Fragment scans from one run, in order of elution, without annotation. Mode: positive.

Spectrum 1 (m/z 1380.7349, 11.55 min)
> 1380.7399 : 999
> 952.4593 : 61
> 951.4570 : 136
> 913.4907 : 251
> 912.4884 : 470
> 870.4831 : 71
> 869.4730 : 117
> 842.4391 : 149
> 841.4405 : 242
> 770.3825 : 61
> 769.3811 : 138
> 697.3091 : 134
> 525.2394 : 193
> 503.2297 : 60
> 502.2230 : 270
> 501.2152 : 114
> 485.2214 : 73
> 484.2127 : 270
> 483.2074 : 61
> 452.2209 : 59
> 430.1670 : 124
> 412.1544 : 227

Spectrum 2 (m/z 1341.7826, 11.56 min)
> 913.4933 : 188
> 912.4907 : 999
> 894.4802 : 107
> 869.4719 : 129
> 842.4431 : 70
> 841.4399 : 377
> 823.4305 : 69
> 769.3831 : 133
> 697.3106 : 127
> 607.2433 : 59
> 525.2393 : 209
> 502.2231 : 287
> 501.2159 : 188
> 485.2184 : 67
> 484.2126 : 450
> 483.2062 : 72
> 465.1304 : 80
> 440.1870 : 68
> 430.1661 : 137
> 412.2804 : 60
> 412.1555 : 379
> 410.1391 : 90

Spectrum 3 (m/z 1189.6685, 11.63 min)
> 1144.3335 : 23
> 1127.2731 : 21
> 912.4768 : 23
> 894.4724 : 21
> 761.3744 : 191
> 760.3693 : 999
> 742.3613 : 213
> 712.3336 : 26
> 690.3268 : 32
> 689.3204 : 243
> 672.3143 : 32
> 671.3121 : 210
> 570.2238 : 29
> 545.1910 : 50
> 529.1967 : 149
> 518.2072 : 54
> 513.1633 : 25
> 501.2110 : 61
> 433.2118 : 27
> 416.1370 : 29

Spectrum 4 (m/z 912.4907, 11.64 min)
> 912.4911 : 527
> 869.4728 : 185
> 842.4435 : 177
> 841.4401 : 487
> 769.3838 : 155
> 697.3110 : 159
> 679.3001 : 117
> 609.2971 : 117
> 525.2397 : 236
> 503.2278 : 112
> 502.2232 : 730
> 501.2161 : 373
> 485.2179 : 170
> 484.2129 : 999
> 483.2056 : 156
> 465.1307 : 148
> 440.1870 : 159
> 430.1661 : 319
> 413.1600 : 125
> 412.2802 : 139
> 412.1556 : 916
> 410.1396 : 238

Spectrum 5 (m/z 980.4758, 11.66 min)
> 980.4762 : 280
> 913.4907 : 311
> 912.4896 : 999
> 869.4738 : 120
> 842.4426 : 123
> 841.4442 : 496
> 769.3839 : 172
> 697.3104 : 178
> 525.2388 : 342
> 502.2239 : 616
> 501.2161 : 218
> 485.2155 : 180
> 484.2133 : 886
> 465.1306 : 182
> 453.1805 : 131
> 430.1647 : 252
> 413.1587 : 134
> 412.2827 : 124
> 412.1555 : 853
> 410.1375 : 252
> 306.2777 : 137
> 184.0723 : 116

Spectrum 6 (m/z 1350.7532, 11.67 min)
> 1350.7515 : 999
> 913.4984 : 30
> 912.4890 : 62
> 899.4823 : 47
> 898.4739 : 75
> 841.4432 : 38
> 828.4326 : 47
> 827.4345 : 35
> 755.3729 : 26
> 525.2426 : 48
> 503.2280 : 29
> 502.2234 : 94
> 488.2063 : 44
> 485.2189 : 47
> 484.2136 : 127
> 470.1954 : 49
> 465.1350 : 31
> 413.1610 : 36
> 412.1556 : 126
> 398.1412 : 54
> 380.2215 : 28
> 236.0893 : 30

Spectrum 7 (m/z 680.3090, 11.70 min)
> 680.3073 : 153
> 637.2870 : 147
> 610.2614 : 105
> 609.2588 : 468
> 495.2645 : 115
> 466.1331 : 181
> 465.1306 : 999
> 453.1817 : 79
> 447.1198 : 83
> 442.2045 : 93
> 440.1877 : 98
> 439.2002 : 48
> 438.1426 : 136
> 421.1423 : 95
> 413.1604 : 41
> 412.1545 : 292
> 391.0547 : 39
> 364.0705 : 97
> 336.0753 : 95
> 293.0568 : 41
> 270.0420 : 132
> 147.1164 : 45

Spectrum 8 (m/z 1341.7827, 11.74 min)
> 913.4930 : 195
> 912.4904 : 999
> 894.4795 : 109
> 869.4714 : 106
> 842.4426 : 62
> 841.4396 : 331
> 823.4296 : 53
> 769.3825 : 94
> 697.3103 : 101
> 607.2428 : 49
> 525.2392 : 153
> 502.2230 : 218
> 501.2157 : 168
> 485.2187 : 52
> 484.2126 : 369
> 483.2061 : 57
> 465.1302 : 70
> 453.1822 : 50
> 440.1864 : 63
> 430.1660 : 105
> 412.1554 : 316
> 410.1390 : 71

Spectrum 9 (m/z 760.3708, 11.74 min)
> 760.3695 : 885
> 712.3376 : 59
> 690.3197 : 54
> 689.3209 : 353
> 672.3170 : 130
> 671.3120 : 480
> 570.2201 : 166
> 545.1922 : 266
> 530.2007 : 71
> 529.1984 : 597
> 518.2053 : 57
> 503.2152 : 53
> 483.2040 : 65
> 444.1319 : 53
> 433.2118 : 86
> 416.1379 : 66
> 410.1414 : 51
> 334.1084 : 222
> 214.1068 : 130
> 185.0759 : 59
> 184.0729 : 999
> 86.0961 : 58

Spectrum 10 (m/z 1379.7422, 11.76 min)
> 1379.7371 : 999
> 951.4578 : 82
> 913.4941 : 77
> 912.4910 : 394
> 869.4724 : 80
> 842.4474 : 48
> 841.4404 : 205
> 769.3864 : 80
> 697.3096 : 72
> 607.2483 : 48
> 525.2398 : 151
> 502.2231 : 190
> 501.2167 : 79
> 485.2197 : 47
> 484.2126 : 291
> 465.1311 : 68
> 453.1831 : 46
> 440.1884 : 48
> 430.1638 : 89
> 412.2839 : 50
> 412.1556 : 236
> 410.1424 : 41

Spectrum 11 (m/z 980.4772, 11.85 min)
> 980.4767 : 205
> 913.4948 : 308
> 912.4914 : 795
> 841.4418 : 416
> 769.3874 : 174
> 697.3116 : 193
> 525.2390 : 426
> 502.2231 : 639
> 501.2151 : 249
> 485.2207 : 182
> 484.2129 : 999
> 483.2069 : 144
> 465.1314 : 191
> 453.1804 : 162
> 440.1864 : 145
> 430.1658 : 263
> 412.2816 : 144
> 412.1554 : 923
> 410.1371 : 180
> 408.1227 : 122
> 306.2791 : 125
> 184.0731 : 167

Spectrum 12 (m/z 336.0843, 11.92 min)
> 336.0845 : 552
> 314.0695 : 44
> 313.0683 : 473
> 295.0569 : 231
> 290.0531 : 71
> 280.0209 : 93
> 257.0057 : 125
> 254.0312 : 23
> 238.9956 : 381
> 233.9908 : 145
> 230.9623 : 53
> 229.9588 : 999
> 215.9802 : 49
> 211.0009 : 103
> 196.1122 : 119
> 187.9848 : 75
> 182.0806 : 100
> 169.9740 : 26
> 163.1111 : 25
> 123.0436 : 49
> 121.1010 : 25
> 81.0697 : 24

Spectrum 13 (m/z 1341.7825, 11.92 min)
> 913.4932 : 182
> 912.4905 : 999
> 894.4797 : 108
> 869.4717 : 120
> 842.4431 : 62
> 841.4398 : 364
> 823.4310 : 59
> 769.3823 : 109
> 697.3109 : 112
> 609.2969 : 49
> 607.2432 : 48
> 525.2392 : 162
> 502.2231 : 229
> 501.2157 : 181
> 485.2188 : 53
> 484.2126 : 361
> 483.2063 : 60
> 465.1304 : 61
> 440.1867 : 57
> 430.1660 : 110
> 412.1555 : 299
> 410.1390 : 67

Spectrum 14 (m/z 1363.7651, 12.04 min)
> 1363.7643 : 999
> 935.4800 : 73
> 912.4905 : 210
> 869.4714 : 88
> 841.4395 : 214
> 823.4307 : 65
> 769.3828 : 144
> 697.3103 : 118
> 679.2999 : 61
> 607.2426 : 63
> 525.2394 : 125
> 502.2231 : 298
> 501.2159 : 104
> 485.2185 : 56
> 484.2126 : 382
> 483.2054 : 58
> 465.1303 : 68
> 440.1867 : 57
> 430.1660 : 111
> 412.1554 : 333
> 410.1389 : 72
> 236.0886 : 60

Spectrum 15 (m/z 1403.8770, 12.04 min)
> 1403.8790 : 999
> 1124.6360 : 44
> 1123.6333 : 179
> 1079.7650 : 16
> 846.4113 : 32
> 845.4082 : 187
> 844.3961 : 27
> 843.3931 : 98
> 799.5297 : 23
> 683.3575 : 14
> 681.3425 : 14
> 567.1873 : 52
> 527.1571 : 15
> 521.3060 : 39
> 519.2912 : 36
> 509.1456 : 57
> 365.1037 : 13
> 347.0934 : 48
> 339.2874 : 23
> 337.2712 : 13
> 335.2567 : 20
> 261.2205 : 13

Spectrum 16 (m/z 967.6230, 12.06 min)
> 967.6231 : 999
> 910.4946 : 45
> 839.4407 : 22
> 805.5762 : 44
> 687.3796 : 29
> 686.3767 : 78
> 685.3721 : 342
> 684.3641 : 36
> 683.3580 : 64
> 523.3210 : 92
> 521.3047 : 26
> 482.2185 : 28
> 410.1606 : 25
> 405.1353 : 75
> 367.2077 : 20
> 365.1034 : 23
> 347.0936 : 48
> 97.0294 : 33
> 95.0865 : 25
> 91.0399 : 28
> 85.0292 : 33
> 81.0707 : 20

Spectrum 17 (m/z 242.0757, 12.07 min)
> 242.0759 : 522
> 225.1131 : 31
> 218.9823 : 33
> 201.9752 : 86
> 200.8625 : 75
> 200.2369 : 24
> 200.1174 : 324
> 199.1155 : 28
> 184.8885 : 64
> 178.9590 : 139
> 174.9371 : 90
> 168.0574 : 28
> 153.0896 : 26
> 139.1113 : 77
> 132.9665 : 24
> 114.9558 : 29
> 106.9503 : 999
> 100.1119 : 30
> 95.0852 : 26
> 81.0696 : 25
> 71.0855 : 30
> 59.0603 : 25

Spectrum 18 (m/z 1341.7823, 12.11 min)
> 913.4933 : 229
> 912.4906 : 999
> 894.4797 : 100
> 869.4717 : 144
> 842.4454 : 86
> 841.4399 : 393
> 823.4326 : 73
> 769.3824 : 156
> 697.3107 : 144
> 607.2431 : 75
> 525.2396 : 214
> 502.2231 : 326
> 501.2159 : 221
> 485.2191 : 69
> 484.2130 : 458
> 483.2063 : 80
> 465.1300 : 93
> 440.1866 : 68
> 430.1661 : 139
> 412.2804 : 65
> 412.1555 : 357
> 410.1386 : 84

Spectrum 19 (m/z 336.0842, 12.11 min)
> 336.0842 : 362
> 314.0694 : 49
> 313.8912 : 60
> 313.0683 : 366
> 295.8806 : 67
> 295.0575 : 219
> 290.8754 : 128
> 290.0525 : 73
> 289.8784 : 86
> 280.0216 : 87
> 272.8649 : 120
> 271.8680 : 68
> 257.0059 : 93
> 238.9953 : 323
> 233.9900 : 142
> 232.8698 : 132
> 229.9587 : 999
> 215.9794 : 62
> 211.0007 : 90
> 206.8907 : 65
> 187.9848 : 98
> 169.9740 : 56

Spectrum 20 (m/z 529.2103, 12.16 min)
> 529.2051 : 78
> 515.1936 : 65
> 483.2047 : 181
> 482.2044 : 123
> 471.1698 : 224
> 458.1597 : 410
> 453.1818 : 215
> 444.1446 : 151
> 443.1393 : 89
> 440.1905 : 76
> 430.1672 : 157
> 426.1320 : 317
> 412.1558 : 999
> 410.1385 : 153
> 341.0915 : 200
> 304.1104 : 154
> 288.0511 : 171
> 274.0643 : 146
> 270.0403 : 208
> 248.0477 : 65
> 69.9754 : 198
> 69.9712 : 90

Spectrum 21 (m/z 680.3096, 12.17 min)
> 680.3077 : 205
> 637.2921 : 172
> 610.2600 : 108
> 609.2593 : 535
> 495.2640 : 49
> 483.2057 : 57
> 466.1325 : 113
> 465.1305 : 999
> 453.1818 : 61
> 448.1275 : 50
> 447.1189 : 77
> 442.2037 : 84
> 440.1866 : 124
> 438.1429 : 142
> 421.1402 : 107
> 412.1552 : 330
> 391.0547 : 62
> 364.0702 : 137
> 336.0747 : 86
> 288.0517 : 99
> 270.0413 : 82
> 147.1163 : 67

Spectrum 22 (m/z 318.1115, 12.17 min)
> 318.1117 : 107
> 313.1060 : 48
> 296.0985 : 32
> 295.0956 : 389
> 291.0947 : 23
> 290.0903 : 287
> 277.0852 : 87
> 273.0833 : 59
> 272.0798 : 999
> 254.0688 : 119
> 253.0376 : 27
> 236.0574 : 43
> 229.0739 : 27
> 211.0630 : 23
> 60.0445 : 21

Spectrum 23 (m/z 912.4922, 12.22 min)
> 912.4916 : 621
> 869.4691 : 202
> 842.4428 : 211
> 841.4369 : 543
> 769.3817 : 100
> 697.3085 : 216
> 525.2407 : 213
> 502.2240 : 594
> 501.2139 : 346
> 485.2200 : 113
> 484.2127 : 999
> 465.1281 : 75
> 441.1947 : 73
> 440.1881 : 107
> 430.1641 : 294
> 428.1503 : 105
> 413.1588 : 116
> 412.2810 : 82
> 412.1559 : 878
> 410.1400 : 228
> 408.1234 : 105
> 152.1067 : 79

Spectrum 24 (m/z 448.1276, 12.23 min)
> 448.1282 : 371
> 393.0683 : 123
> 392.0653 : 999
> 384.0259 : 43
> 374.0544 : 70
> 350.0551 : 42
> 345.0158 : 112
> 336.0031 : 218
> 334.9954 : 41
> 287.1991 : 34
> 278.9823 : 41
> 161.1328 : 27

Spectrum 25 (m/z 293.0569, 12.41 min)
> 293.0580 : 77
> 288.0519 : 114
> 275.0907 : 356
> 270.0405 : 84
> 269.0099 : 41
> 258.0835 : 82
> 257.0801 : 999
> 247.0957 : 29
> 242.8896 : 46
> 239.0695 : 69
> 231.1007 : 36
> 229.0854 : 226
> 228.9187 : 39
> 213.0907 : 50
> 211.0749 : 39
> 203.1059 : 29
> 201.0905 : 79
> 198.0672 : 28
> 197.0593 : 29
> 159.9685 : 31
> 158.9735 : 28
> 69.0327 : 29

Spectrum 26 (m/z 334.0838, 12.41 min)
> 334.0838 : 156
> 312.0708 : 24
> 311.0678 : 256
> 294.0607 : 86
> 293.0573 : 999
> 289.0553 : 49
> 288.0520 : 686
> 271.0445 : 49
> 270.0415 : 654
> 269.0097 : 22
> 252.0301 : 67
> 176.9840 : 44
> 158.9734 : 103

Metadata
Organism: Alternaria
Mass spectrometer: Q Exactive
Method: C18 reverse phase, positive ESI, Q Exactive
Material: fungal culture extract
Time: 3 weeks
Extract: ethyl acetate
Data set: Chemical and Genetic Fungal Diversity
